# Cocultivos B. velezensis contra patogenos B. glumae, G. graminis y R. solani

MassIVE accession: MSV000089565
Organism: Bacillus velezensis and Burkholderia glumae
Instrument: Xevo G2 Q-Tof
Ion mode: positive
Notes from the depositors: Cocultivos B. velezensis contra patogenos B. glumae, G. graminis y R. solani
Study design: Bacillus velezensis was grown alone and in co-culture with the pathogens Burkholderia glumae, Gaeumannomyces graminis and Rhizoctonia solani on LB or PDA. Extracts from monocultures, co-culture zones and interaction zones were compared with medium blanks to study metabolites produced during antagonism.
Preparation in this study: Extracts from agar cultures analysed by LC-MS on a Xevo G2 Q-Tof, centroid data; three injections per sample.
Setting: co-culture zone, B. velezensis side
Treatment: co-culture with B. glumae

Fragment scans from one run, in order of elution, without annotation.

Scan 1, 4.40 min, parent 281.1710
96.084: 5,
115.057: 8,
116.057: 3,
117.073: 13,
127.058: 6,
143.078: 14,
144.084: 100,
145.086: 10

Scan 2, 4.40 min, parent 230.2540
95.053: 6,
105.033: 6,
105.040: 4,
108.023: 24,
110.089: 4,
123.048: 5,
124.047: 4,
151.042: 100,
152.045: 25,
156.082: 4,
198.126: 7,
199.095: 4,
203.075: 4

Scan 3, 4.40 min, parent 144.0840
62.933: 100,
64.000: 5,
64.931: 49,
78.046: 13,
89.045: 8,
91.063: 4,
103.960: 57,
105.956: 16,
107.049: 5,
115.061: 27,
117.887: 12,
126.048: 6,
128.070: 5,
129.070: 8

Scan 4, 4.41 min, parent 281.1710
96.085: 6,
115.058: 11,
116.056: 6,
117.073: 6,
127.056: 12,
128.057: 4,
143.076: 15,
144.085: 100,
145.091: 5

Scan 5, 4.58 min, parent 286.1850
89.068: 4,
91.061: 4,
154.071: 4,
156.085: 22,
157.091: 13,
159.098: 4,
168.086: 5,
170.100: 100,
171.108: 57,
172.112: 14,
184.116: 15,
185.117: 4,
196.114: 7,
198.936: 3

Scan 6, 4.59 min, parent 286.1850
128.068: 5,
129.071: 5,
142.085: 6,
154.073: 5,
156.087: 29,
157.093: 18,
158.097: 5,
170.099: 100,
171.108: 67,
172.114: 17,
177.109: 6,
184.117: 19,
197.125: 5,
198.134: 7

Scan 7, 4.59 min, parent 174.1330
89.043: 15,
91.058: 13,
106.065: 10,
115.061: 12,
117.061: 72,
118.067: 11,
129.064: 15,
130.067: 45,
132.082: 14,
132.142: 10,
143.074: 18,
144.084: 100,
158.100: 34,
159.107: 12

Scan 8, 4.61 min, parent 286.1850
81.069: 6,
108.081: 5,
153.066: 6,
154.083: 5,
155.093: 7,
156.086: 26,
157.091: 30,
168.082: 6,
170.101: 100,
171.108: 75,
172.114: 15,
173.117: 4,
184.117: 21,
185.120: 8

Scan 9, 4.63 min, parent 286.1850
70.071: 5,
81.071: 5,
128.065: 5,
156.085: 35,
157.092: 26,
165.979: 6,
170.100: 100,
171.108: 89,
172.116: 21,
173.120: 6,
182.103: 5,
184.117: 25,
185.123: 7,
198.133: 5

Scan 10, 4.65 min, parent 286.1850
128.063: 8,
154.065: 4,
156.084: 29,
157.091: 21,
166.987: 4,
168.086: 5,
169.094: 4,
170.100: 100,
171.108: 59,
172.113: 9,
183.109: 4,
184.117: 19,
196.118: 3,
197.121: 4

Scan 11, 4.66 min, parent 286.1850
117.970: 3,
142.080: 5,
156.084: 25,
157.092: 18,
169.091: 6,
170.101: 100,
171.107: 78,
172.114: 11,
184.117: 20,
196.117: 4,
197.121: 5,
198.132: 3

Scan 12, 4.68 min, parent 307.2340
95.052: 7,
106.067: 3,
109.068: 13,
165.134: 7,
207.884: 7,
209.879: 100,
227.889: 26,
245.901: 4,
250.905: 8,
268.918: 5

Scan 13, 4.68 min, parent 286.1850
88.077: 6,
128.066: 5,
129.073: 8,
142.075: 4,
156.085: 23,
157.091: 23,
170.101: 100,
171.107: 50,
172.114: 12,
184.118: 30,
197.126: 4,
198.130: 4,
198.934: 3,
240.184: 4

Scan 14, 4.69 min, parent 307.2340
91.061: 6,
95.053: 7,
100.963: 9,
109.066: 29,
165.133: 10,
192.872: 6,
207.878: 8,
209.878: 100,
210.886: 15,
217.850: 5,
227.889: 59,
248.913: 9,
250.906: 10,
294.112: 5

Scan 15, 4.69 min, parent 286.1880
128.064: 5,
141.074: 4,
155.087: 4,
156.085: 29,
157.091: 19,
170.101: 100,
171.107: 73,
172.074: 4,
172.112: 22,
184.114: 19,
185.119: 8,
196.114: 6,
198.136: 9,
240.178: 9

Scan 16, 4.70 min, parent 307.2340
103.059: 5,
109.068: 20,
132.082: 8,
158.096: 7,
165.132: 13,
200.139: 6,
207.887: 8,
209.880: 100,
210.880: 13,
227.890: 32,
228.895: 6,
245.902: 11,
250.912: 12,
251.899: 10

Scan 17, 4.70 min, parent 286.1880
115.060: 4,
155.087: 8,
156.085: 23,
157.091: 17,
158.094: 4,
169.092: 7,
170.101: 100,
171.108: 64,
172.114: 20,
182.106: 4,
184.117: 19,
185.114: 5,
197.124: 6,
198.932: 5

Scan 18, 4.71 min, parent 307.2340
93.074: 4,
109.069: 7,
129.010: 4,
165.131: 19,
207.882: 11,
209.876: 100,
210.887: 21,
223.134: 4,
227.892: 19,
228.894: 6,
250.905: 5,
268.911: 3

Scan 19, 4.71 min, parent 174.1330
91.057: 26,
103.058: 16,
106.068: 26,
115.057: 25,
117.059: 62,
118.067: 22,
127.060: 22,
130.069: 52,
131.075: 30,
132.083: 45,
143.080: 26,
144.084: 100,
147.101: 12,
158.101: 55

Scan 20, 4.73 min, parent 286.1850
88.078: 4,
127.059: 4,
128.067: 8,
156.084: 32,
157.092: 20,
169.098: 4,
170.101: 100,
171.108: 75,
172.112: 20,
180.930: 4,
184.119: 24,
185.122: 5,
196.115: 6,
198.130: 7

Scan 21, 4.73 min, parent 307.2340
93.075: 3,
165.123: 4,
172.115: 5,
194.152: 3,
200.153: 4,
209.877: 100,
210.886: 11,
227.891: 34,
228.894: 6,
245.892: 11,
250.909: 6

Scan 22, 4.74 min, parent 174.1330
77.034: 21,
91.057: 35,
115.057: 34,
117.062: 49,
118.066: 40,
128.059: 16,
130.061: 16,
130.070: 52,
131.074: 20,
132.084: 15,
143.069: 42,
144.083: 100,
145.089: 27,
158.100: 54

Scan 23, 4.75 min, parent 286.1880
106.088: 3,
108.091: 5,
119.970: 6,
129.076: 9,
156.085: 21,
157.092: 13,
170.101: 100,
171.108: 60,
172.116: 13,
182.102: 6,
183.102: 3,
184.119: 20,
197.124: 3,
198.129: 5

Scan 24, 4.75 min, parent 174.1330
91.056: 47,
103.056: 20,
106.070: 23,
115.056: 30,
117.063: 85,
118.069: 22,
127.054: 19,
130.070: 100,
131.077: 39,
132.087: 34,
143.077: 30,
144.085: 83,
158.101: 69,
159.108: 30

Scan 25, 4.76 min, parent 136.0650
65.010: 4,
80.979: 7,
92.030: 31,
94.044: 5,
97.040: 7,
109.058: 6,
119.040: 100,
119.070: 12,
120.040: 5,
136.066: 6

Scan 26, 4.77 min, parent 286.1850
70.070: 6,
141.070: 5,
154.078: 8,
155.096: 7,
156.085: 26,
157.096: 15,
168.087: 6,
169.095: 6,
170.101: 100,
171.109: 89,
172.114: 25,
184.116: 30,
196.112: 10,
198.132: 14

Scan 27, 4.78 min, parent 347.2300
105.072: 18,
132.083: 34,
134.100: 24,
135.103: 11,
145.091: 34,
157.092: 13,
158.105: 15,
159.107: 19,
174.133: 100,
181.110: 10,
182.107: 10,
197.084: 13,
209.886: 14,
317.203: 11

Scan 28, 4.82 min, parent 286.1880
88.080: 5,
115.055: 5,
128.065: 16,
129.073: 5,
143.084: 6,
156.085: 51,
157.088: 39,
170.100: 100,
171.109: 60,
172.115: 29,
184.117: 33,
185.120: 15,
196.117: 6,
198.934: 9

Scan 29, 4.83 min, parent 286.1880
88.078: 5,
91.055: 4,
129.073: 9,
143.085: 9,
155.090: 8,
156.085: 25,
157.092: 21,
170.101: 100,
171.106: 66,
172.114: 25,
184.118: 36,
196.116: 5,
198.928: 11,
240.180: 7

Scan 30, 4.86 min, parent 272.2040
144.087: 25,
157.091: 28,
158.100: 51,
170.103: 22,
171.108: 29,
172.117: 34,
174.133: 30,
184.117: 66,
185.122: 24,
198.134: 66,
199.141: 74,
200.147: 100,
214.163: 91,
215.170: 65

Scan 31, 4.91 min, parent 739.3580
86.101: 2,
186.115: 8,
261.160: 2,
293.044: 1,
330.148: 2,
335.212: 2,
346.046: 2,
354.240: 2,
380.315: 1,
432.085: 3,
566.333: 2,
593.255: 2,
650.432: 2,
739.361: 100

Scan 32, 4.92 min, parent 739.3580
136.061: 2,
175.132: 3,
185.121: 3,
185.142: 2,
210.101: 3,
226.184: 2,
234.125: 5,
257.141: 2,
359.242: 5,
388.253: 3,
389.318: 3,
651.282: 2,
664.331: 3,
739.361: 100

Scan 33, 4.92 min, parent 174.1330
90.060: 25,
91.057: 75,
106.068: 32,
116.053: 20,
117.065: 26,
127.062: 28,
130.066: 25,
132.075: 21,
141.070: 45,
143.081: 19,
144.085: 100,
145.095: 14,
158.103: 40,
159.111: 22

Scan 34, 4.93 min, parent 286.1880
88.080: 21,
91.061: 19,
94.069: 15,
121.064: 13,
130.061: 12,
141.074: 18,
155.093: 14,
156.085: 36,
157.096: 34,
170.099: 100,
171.109: 80,
172.112: 21,
184.110: 21,
198.935: 13

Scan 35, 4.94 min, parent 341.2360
118.069: 9,
130.069: 31,
131.076: 10,
132.087: 15,
134.102: 63,
135.017: 10,
135.106: 13,
144.080: 9,
162.097: 100,
165.985: 7,
174.132: 9,
186.091: 10,
197.128: 12,
285.137: 13

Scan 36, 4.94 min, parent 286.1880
70.069: 25,
88.075: 35,
91.059: 27,
104.061: 12,
156.083: 28,
157.100: 16,
160.117: 22,
170.102: 80,
171.109: 100,
172.099: 18,
172.115: 23,
184.117: 14,
197.125: 12,
218.947: 25

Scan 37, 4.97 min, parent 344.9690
132.084: 37,
145.092: 11,
158.102: 12,
162.096: 12,
163.097: 26,
174.131: 100,
198.919: 21,
258.906: 15,
261.153: 11,
272.148: 12,
278.234: 12,
317.205: 42,
331.216: 11,
332.228: 16

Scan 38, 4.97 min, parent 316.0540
77.042: 9,
78.048: 3,
91.058: 8,
107.053: 9,
121.068: 100,
122.074: 4,
135.048: 55,
136.025: 32,
153.041: 4,
179.998: 28

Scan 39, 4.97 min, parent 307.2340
79.056: 7,
81.073: 13,
91.057: 11,
93.075: 5,
95.052: 6,
95.089: 9,
105.073: 7,
109.068: 100,
121.065: 8,
137.136: 7,
209.880: 56,
210.882: 10,
227.889: 25,
268.916: 5

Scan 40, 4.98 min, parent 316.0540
77.042: 12,
78.050: 5,
91.057: 8,
107.052: 9,
121.068: 100,
122.073: 7,
135.048: 55,
136.025: 31,
136.052: 3,
179.999: 23,
181.004: 3

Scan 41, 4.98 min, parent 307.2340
91.058: 12,
95.090: 6,
105.075: 10,
109.068: 100,
110.071: 11,
119.090: 9,
121.070: 16,
121.102: 8,
123.082: 9,
209.878: 64,
210.881: 15,
227.889: 24,
245.901: 8,
250.905: 6

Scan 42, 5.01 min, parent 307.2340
67.058: 7,
91.056: 13,
109.067: 58,
110.075: 10,
121.065: 11,
135.085: 6,
165.130: 6,
207.870: 6,
209.878: 100,
210.885: 6,
227.889: 16,
228.889: 5,
250.902: 5,
268.914: 6

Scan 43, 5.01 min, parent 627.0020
116.056: 100,
117.058: 3,
344.966: 30,
346.965: 10

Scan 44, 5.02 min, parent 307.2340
83.092: 5,
95.052: 6,
95.088: 11,
105.075: 12,
109.067: 45,
109.103: 6,
119.093: 13,
149.104: 7,
192.878: 6,
209.878: 100,
210.874: 9,
227.886: 61,
245.897: 6,
268.909: 6

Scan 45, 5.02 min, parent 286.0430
77.042: 17,
91.057: 100,
92.057: 7,
105.036: 45,
109.015: 9,
123.028: 4,
136.024: 19,
148.024: 5,
166.989: 25,
167.996: 5,
170.101: 10,
171.108: 15,
180.001: 5,
184.118: 7

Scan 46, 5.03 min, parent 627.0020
116.057: 100,
344.966: 26,
346.964: 11

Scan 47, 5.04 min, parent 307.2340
81.072: 5,
93.066: 6,
95.087: 4,
109.069: 20,
109.102: 3,
135.076: 6,
165.133: 7,
192.878: 4,
209.878: 100,
210.881: 16,
227.889: 39,
228.890: 4,
245.899: 5,
250.906: 11

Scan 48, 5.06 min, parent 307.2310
95.051: 4,
105.075: 6,
109.067: 37,
165.132: 6,
174.132: 4,
207.886: 7,
209.880: 100,
210.076: 4,
210.883: 13,
211.889: 4,
225.892: 4,
227.886: 30,
228.887: 16,
250.903: 9

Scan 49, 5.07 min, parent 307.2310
79.058: 6,
95.089: 9,
109.071: 15,
165.135: 4,
174.131: 5,
192.866: 3,
205.916: 4,
207.874: 4,
209.879: 100,
210.882: 24,
227.889: 23,
244.896: 4,
245.908: 4,
250.903: 7

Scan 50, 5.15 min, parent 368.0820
88.025: 87,
91.051: 12,
116.056: 100,
118.043: 9,
158.103: 11,
169.101: 18,
173.037: 9,
174.047: 8,
201.036: 16,
203.033: 7,
219.043: 7,
235.032: 14,
287.865: 10,
305.858: 7

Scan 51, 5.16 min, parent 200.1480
77.041: 29,
78.042: 7,
79.056: 29,
91.059: 10,
93.060: 13,
94.069: 11,
96.084: 7,
103.057: 35,
104.059: 10,
105.073: 100,
108.085: 33,
128.065: 6,
133.943: 7,
156.077: 11

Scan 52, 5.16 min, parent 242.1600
77.041: 18,
79.058: 18,
103.058: 30,
105.073: 100,
106.076: 8,
108.083: 7,
200.148: 6

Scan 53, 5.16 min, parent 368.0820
59.988: 8,
88.024: 96,
116.055: 100,
116.131: 6,
116.981: 10,
117.975: 8,
130.993: 6,
151.940: 6,
153.078: 8,
173.040: 7,
181.018: 9,
201.039: 9,
269.837: 8,
269.852: 7

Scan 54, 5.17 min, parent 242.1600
77.042: 19,
79.057: 20,
103.057: 33,
105.073: 100,
106.077: 8,
108.084: 10,
200.148: 6

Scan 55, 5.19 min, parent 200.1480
94.070: 7,
103.058: 44,
105.074: 100,
106.065: 5,
108.085: 43,
109.090: 5,
119.964: 3,
144.089: 5,
172.107: 4,
184.116: 5,
198.128: 4

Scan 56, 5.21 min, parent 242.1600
77.042: 17,
79.057: 18,
103.057: 31,
105.073: 100,
106.076: 9,
108.085: 8,
200.148: 6

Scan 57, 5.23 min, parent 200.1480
77.043: 48,
79.058: 24,
93.062: 9,
96.084: 22,
103.059: 77,
105.074: 100,
106.077: 7,
107.074: 14,
108.007: 12,
108.085: 41,
109.087: 7,
130.060: 7,
140.953: 11,
200.148: 11

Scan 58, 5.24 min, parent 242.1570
77.042: 13,
79.057: 17,
103.057: 27,
104.061: 4,
105.073: 100,
106.076: 7,
108.085: 5,
200.148: 5

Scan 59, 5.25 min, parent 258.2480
119.097: 15,
127.061: 11,
129.072: 11,
130.068: 13,
140.055: 10,
158.101: 19,
159.104: 17,
169.090: 13,
172.113: 12,
173.119: 11,
212.157: 12,
216.125: 10,
230.249: 100,
241.247: 28

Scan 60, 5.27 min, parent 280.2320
67.056: 72,
77.042: 15,
79.057: 40,
81.072: 65,
93.075: 13,
95.007: 15,
95.089: 100,
117.076: 29,
131.091: 15,
145.100: 11,
177.050: 11,
195.112: 11,
198.930: 20,
201.057: 15
